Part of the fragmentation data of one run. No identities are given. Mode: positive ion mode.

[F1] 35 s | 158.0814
peak_list <- data.frame(x = c(84.0457, 98.0603, 98.9752, 100.0698, 112.0756, 113.9798, 116.9870, 140.0746, 142.0142, 146.0469, 158.0832),
  relInt = c(33, 12, 20, 16, 31, 9, 12, 10, 16, 9, 100))

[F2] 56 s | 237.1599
peak_list <- data.frame(x = c(101.0593, 120.0823, 125.0957, 137.1004, 138.0235, 142.0468, 147.0412, 155.0491, 165.9887, 166.0820, 167.0613, 167.0967, 190.0890, 193.1362, 201.9221, 211.1447, 212.9303, 213.9234, 214.0795, 216.9910, 221.0919, 221.1138, 230.9521, 230.9727, 237.1565),
  relInt = c(24, 17, 10, 8, 10, 14, 9, 12, 12, 8, 7, 19, 6, 16, 4, 8, 13, 9, 11, 6, 7, 8, 7, 7, 100))

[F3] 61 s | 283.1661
peak_list <- data.frame(x = c(83.0598, 111.1106, 132.0415, 150.0495, 165.0946, 177.0014, 183.1148, 195.0538, 213.8179, 214.1999, 214.2737, 222.1181, 232.0516, 248.2415, 258.1578, 276.9466, 279.0883, 281.1576, 283.1657),
  relInt = c(12, 6, 5, 6, 7, 5, 12, 6, 5, 4, 4, 6, 6, 4, 5, 4, 6, 7, 100))

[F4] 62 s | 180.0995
peak_list <- data.frame(x = c(98.9712, 102.9630, 110.0539, 115.0538, 116.9994, 118.9771, 134.0978, 136.0768, 145.0953, 157.1030, 163.1236, 164.0760, 170.0084, 178.1142, 180.1012),
  relInt = c(13, 10, 10, 11, 12, 10, 10, 10, 12, 16, 11, 10, 11, 11, 100))

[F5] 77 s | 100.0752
peak_list <- data.frame(x = c(79.0168, 87.5059, 100.0734),
  relInt = c(11, 13, 100))

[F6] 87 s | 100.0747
peak_list <- data.frame(x = c(97.0084, 98.0204, 100.0764),
  relInt = c(7, 11, 100))

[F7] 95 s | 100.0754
peak_list <- data.frame(x = c(97.0284, 100.0755),
  relInt = c(10, 100))

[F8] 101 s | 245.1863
peak_list <- data.frame(x = c(86.0969, 87.1004, 99.0427, 101.0617, 129.0381, 132.1027, 150.1027, 179.0048, 182.0914, 195.0219, 210.0046, 212.0977, 215.0220, 226.0928, 228.1736, 239.0471, 241.0147),
  relInt = c(100, 14, 8, 12, 11, 9, 8, 7, 6, 7, 9, 14, 6, 6, 13, 5, 10))

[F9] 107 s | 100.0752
peak_list <- data.frame(x = c(88.0273, 100.0775),
  relInt = c(14, 100))

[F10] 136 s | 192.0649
peak_list <- data.frame(x = c(118.0669, 119.0640, 128.0466, 130.0641, 131.0637, 132.0462, 144.0477, 145.0462, 146.0608, 147.0645, 169.9703, 175.0408, 176.0410, 190.0310, 192.0684),
  relInt = c(3, 3, 4, 3, 3, 6, 5, 3, 100, 5, 2, 4, 2, 4, 54))

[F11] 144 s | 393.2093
peak_list <- data.frame(x = c(84.0426, 86.0955, 98.9782, 113.0732, 120.0778, 123.0790, 123.0965, 126.0703, 136.0702, 138.0274, 143.0715, 164.0704, 173.1084, 179.1131, 192.1078, 195.1093, 209.1019, 219.0634, 223.1536, 234.1185, 237.1357, 243.1308, 244.0679, 260.1552, 285.1237, 291.1750, 390.6634, 393.2116),
  relInt = c(7, 10, 9, 7, 13, 8, 9, 9, 8, 8, 9, 9, 9, 7, 10, 7, 14, 9, 7, 8, 8, 7, 7, 8, 8, 7, 9, 100))

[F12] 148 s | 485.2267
peak_list <- data.frame(x = c(122.0944, 180.1010, 181.1107, 224.1070, 225.1198, 244.1350, 257.1638, 271.1833, 294.1437, 295.1580, 298.1415, 317.1787, 349.1896, 350.1978, 363.2065, 408.2091, 423.2275, 424.2319, 425.2295, 439.2158, 440.2264, 449.2045, 467.2175, 468.2202, 485.2296),
  relInt = c(4, 20, 4, 4, 4, 3, 4, 2, 4, 9, 2, 2, 3, 4, 6, 3, 100, 27, 3, 7, 3, 4, 14, 6, 7))

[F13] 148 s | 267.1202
peak_list <- data.frame(x = c(86.0956, 90.9474, 91.0492, 131.9801, 134.0621, 135.0827, 150.1281, 161.1040, 164.1136, 174.1054, 193.1735, 204.0519, 204.1197, 218.0890, 221.1420, 223.1335, 232.0961, 232.1618, 238.1303, 248.1262, 267.1199),
  relInt = c(8, 5, 7, 5, 10, 4, 11, 4, 4, 6, 8, 6, 4, 7, 5, 6, 3, 6, 5, 8, 100))

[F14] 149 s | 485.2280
peak_list <- data.frame(x = c(83.0841, 120.0805, 180.1013, 181.1082, 224.1080, 244.1358, 294.1459, 295.1582, 296.1649, 305.1884, 316.1753, 349.1879, 350.1960, 363.2068, 408.2034, 423.2287, 424.2330, 425.2319, 439.2242, 449.2123, 467.2188, 468.2217),
  relInt = c(2, 3, 14, 5, 2, 2, 5, 6, 2, 2, 2, 4, 5, 4, 3, 100, 17, 6, 7, 2, 15, 3))

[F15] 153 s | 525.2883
peak_list <- data.frame(x = c(79.0552, 85.0357, 86.0966, 107.0476, 120.0832, 126.0904, 129.1066, 136.0730, 147.1033, 166.0837, 172.0015, 203.0747, 211.0561, 226.0768, 227.1824, 243.1146, 249.1472, 251.1222, 257.0864, 267.1308, 285.1837, 293.1131, 330.1309, 336.0984, 424.1597, 494.2231, 503.1379, 525.2874),
  relInt = c(8, 7, 15, 10, 11, 8, 13, 9, 7, 10, 8, 7, 7, 6, 6, 7, 7, 10, 7, 7, 7, 9, 7, 8, 7, 7, 8, 100))

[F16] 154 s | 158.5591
peak_list <- data.frame(x = c(93.0313, 93.0441, 94.0653, 95.0711, 108.0574, 108.0791, 109.0871, 110.0938, 119.0568, 136.0750, 137.0178, 137.0831, 138.0118, 138.0853),
  relInt = c(2, 5, 6, 2, 3, 31, 22, 3, 2, 4, 27, 100, 4, 12))

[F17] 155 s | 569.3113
peak_list <- data.frame(x = c(81.0555, 87.0576, 118.0813, 141.0607, 155.0744, 177.1133, 186.0586, 195.0978, 200.1408, 205.1153, 214.1577, 227.0826, 238.0852, 242.0634, 273.0858, 285.1110, 305.1900, 347.1237, 366.1494, 397.1747, 424.1295, 427.0946, 440.1325, 457.2604, 499.7040, 538.0892, 542.2313, 569.3148),
  relInt = c(8, 16, 6, 7, 10, 13, 7, 10, 7, 9, 7, 7, 11, 8, 7, 7, 7, 7, 8, 10, 7, 9, 7, 7, 9, 7, 7, 100))

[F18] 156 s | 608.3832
peak_list <- data.frame(x = c(84.0795, 85.8767, 87.0984, 89.0608, 95.0862, 117.1044, 126.0922, 130.0744, 133.0862, 135.1005, 143.0844, 144.0781, 177.1108, 196.0582, 220.0934, 243.1297, 267.1221, 273.1231, 278.1042, 294.0620, 309.1899, 409.1696, 566.2010, 591.3636, 605.3172, 605.3476, 606.3132, 608.3763),
  relInt = c(45, 44, 35, 60, 42, 37, 44, 37, 36, 35, 35, 35, 92, 35, 37, 36, 64, 49, 44, 38, 44, 48, 40, 41, 49, 45, 57, 100))

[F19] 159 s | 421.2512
peak_list <- data.frame(x = c(83.0834, 89.0600, 108.0815, 119.9982, 124.0741, 133.0856, 158.0832, 162.0944, 166.0843, 168.0990, 169.1064, 177.1109, 179.0867, 180.1029, 189.0612, 193.1048, 235.0837, 235.1460, 243.1087, 259.1028, 270.0853, 275.1264, 295.1674, 376.1774, 383.2125, 394.1499, 401.1107, 419.1823),
  relInt = c(25, 53, 32, 18, 37, 100, 20, 27, 29, 27, 27, 31, 38, 24, 30, 25, 21, 47, 20, 30, 18, 21, 55, 18, 31, 21, 23, 24))

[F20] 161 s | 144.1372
peak_list <- data.frame(x = c(88.0775, 115.0508, 117.0562, 122.0207, 125.0947, 126.0267, 144.1366),
  relInt = c(12, 4, 5, 4, 3, 5, 100))

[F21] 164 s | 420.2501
peak_list <- data.frame(x = c(108.0798, 120.0770, 126.0925, 133.0857, 148.1030, 150.0882, 157.0938, 168.0744, 168.1026, 177.0628, 179.0777, 181.1039, 192.1119, 194.0764, 194.1117, 204.0666, 212.1201, 250.1102, 255.0742, 259.0295, 277.1464, 295.1619, 318.2057, 321.1785, 326.2625, 388.2539, 399.8745, 420.2541),
  relInt = c(14, 14, 18, 10, 13, 13, 12, 9, 24, 9, 14, 12, 13, 10, 15, 9, 9, 9, 12, 9, 14, 28, 9, 11, 12, 9, 10, 100))

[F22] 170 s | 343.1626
peak_list <- data.frame(x = c(103.0527, 109.0642, 126.0882, 147.0158, 156.9980, 164.0668, 165.1261, 171.0331, 171.1120, 209.0799, 212.1253, 214.0415, 222.1505, 223.1158, 235.1731, 242.1075, 244.0659, 251.0812, 281.1393, 288.1805, 289.1282, 297.0703, 325.1544, 325.2122, 333.9641, 337.1159, 341.1447, 343.1633),
  relInt = c(3, 4, 3, 3, 6, 3, 4, 3, 4, 4, 3, 3, 4, 3, 4, 5, 3, 4, 4, 5, 4, 3, 3, 3, 4, 4, 5, 100))

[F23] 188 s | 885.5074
peak_list <- data.frame(x = c(210.1174, 212.1356, 225.1398, 264.1237, 316.1864, 319.1956, 343.1646, 344.1652, 376.1907, 377.2068, 392.2272, 436.2185, 448.2223, 508.2434, 509.2551, 510.2572, 517.3157, 518.3189, 561.3113, 633.3097, 633.3610, 635.3455, 636.3578, 686.3940, 760.4314, 761.4258, 883.5082, 885.5125),
  relInt = c(10, 13, 12, 13, 22, 10, 60, 16, 9, 15, 10, 10, 15, 13, 13, 30, 11, 11, 20, 10, 9, 41, 11, 13, 100, 34, 15, 82))

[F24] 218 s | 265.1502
peak_list <- data.frame(x = c(80.0604, 81.0338, 81.0705, 91.0378, 93.0660, 109.1010, 123.0806, 130.0485, 131.0855, 146.1090, 149.1091, 166.0996, 184.1245, 192.9950, 193.0325, 196.1098, 199.0900, 201.1591, 201.9937, 206.1136, 215.1195, 223.1108, 227.1304, 233.1237, 238.9945, 242.1389, 254.1279, 263.1425),
  relInt = c(100, 77, 80, 91, 63, 83, 57, 69, 57, 60, 63, 77, 63, 69, 66, 77, 94, 69, 54, 94, 69, 69, 60, 60, 69, 57, 66, 57))

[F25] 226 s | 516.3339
peak_list <- data.frame(x = c(110.0623, 119.0796, 125.0370, 128.0710, 133.0998, 139.0764, 140.0499, 157.1026, 163.0808, 167.1100, 172.1185, 173.1308, 179.0884, 179.1127, 183.1052, 187.1617, 199.1465, 205.1124, 215.1403, 215.1784, 277.2101, 294.1915, 331.3358, 439.3000, 496.3147, 497.3421, 498.3242, 516.3329),
  relInt = c(6, 6, 6, 13, 8, 6, 6, 8, 6, 9, 6, 6, 9, 6, 6, 7, 10, 7, 6, 6, 7, 7, 6, 6, 7, 6, 16, 100))

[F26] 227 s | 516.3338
peak_list <- data.frame(x = c(81.0725, 82.0722, 84.0818, 129.0775, 140.0677, 147.1207, 149.1336, 179.1433, 211.1337, 223.1316, 228.1564, 259.1164, 271.2063, 317.2254, 324.2268, 338.2638, 343.1899, 434.3251, 454.3217, 460.2187, 471.3254, 474.7141, 479.3209, 480.3131, 481.0088, 498.2509, 498.3186, 516.3303),
  relInt = c(7, 9, 7, 10, 8, 11, 8, 9, 8, 8, 7, 8, 7, 7, 7, 7, 8, 12, 11, 7, 8, 7, 8, 7, 10, 9, 12, 100))

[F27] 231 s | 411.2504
peak_list <- data.frame(x = c(86.0802, 100.0709, 107.0458, 107.0867, 119.0912, 135.0893, 135.1165, 181.1194, 199.1066, 200.0199, 239.1305, 244.0444, 323.1037, 338.2429, 345.1883, 354.1872, 355.2348, 357.2867, 358.2510, 373.2690, 387.1526, 393.1609, 398.1653, 409.2552, 411.2529),
  relInt = c(13, 9, 11, 9, 9, 13, 11, 8, 14, 15, 9, 8, 7, 10, 6, 7, 11, 14, 9, 7, 9, 8, 8, 14, 100))

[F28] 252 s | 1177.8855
peak_list <- data.frame(x = c(133.1006, 147.1186, 149.1327, 161.1307, 195.1381, 207.1397, 215.1786, 221.1555, 229.1978, 235.1670, 243.2096, 247.1649, 249.1845, 261.1871, 263.1999, 275.1977, 321.2580, 339.2674, 357.2785, 358.2821, 359.2860, 375.2911, 785.5917, 786.5944, 787.5952),
  relInt = c(2, 2, 4, 2, 4, 2, 6, 2, 3, 2, 3, 3, 2, 4, 2, 3, 2, 8, 100, 21, 4, 10, 27, 16, 3))

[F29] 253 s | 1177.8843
peak_list <- data.frame(x = c(105.0716, 117.0690, 159.1138, 177.1249, 201.1646, 221.1537, 239.1757, 247.1675, 261.1822, 337.2490, 338.2538, 339.2655, 355.2582, 356.2640, 357.2792, 358.2811, 359.2921, 375.2884, 586.2468, 765.5474, 783.5348, 783.5875, 784.5882, 785.4484, 785.5761, 786.4214, 786.6020, 787.5990),
  relInt = c(3, 3, 3, 3, 5, 6, 5, 4, 5, 6, 3, 3, 11, 3, 100, 22, 3, 7, 4, 3, 4, 15, 6, 4, 21, 3, 11, 7))

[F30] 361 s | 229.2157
peak_list <- data.frame(x = c(75.0403, 83.0858, 85.1008, 89.0631, 95.0555, 101.0569, 107.0843, 109.1024, 117.0843, 125.1355, 129.0891, 159.1394, 191.1806, 193.2014, 212.1406, 227.2036, 229.2186),
  relInt = c(11, 23, 9, 10, 9, 9, 14, 17, 11, 11, 15, 8, 8, 24, 16, 14, 100))

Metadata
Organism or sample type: Homo sapiens
Instrument: maXis
Study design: Fecal samples from a twin cohort were analysed by untargeted LC-MS to find non-invasive biomarkers of disease severity in non-alcoholic fatty liver disease. Healthy participants are compared with people with liver cirrhosis.
Clinical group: healthy
Material: feces
Extract: methanol-water (1:1)
Method: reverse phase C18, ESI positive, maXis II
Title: twin study
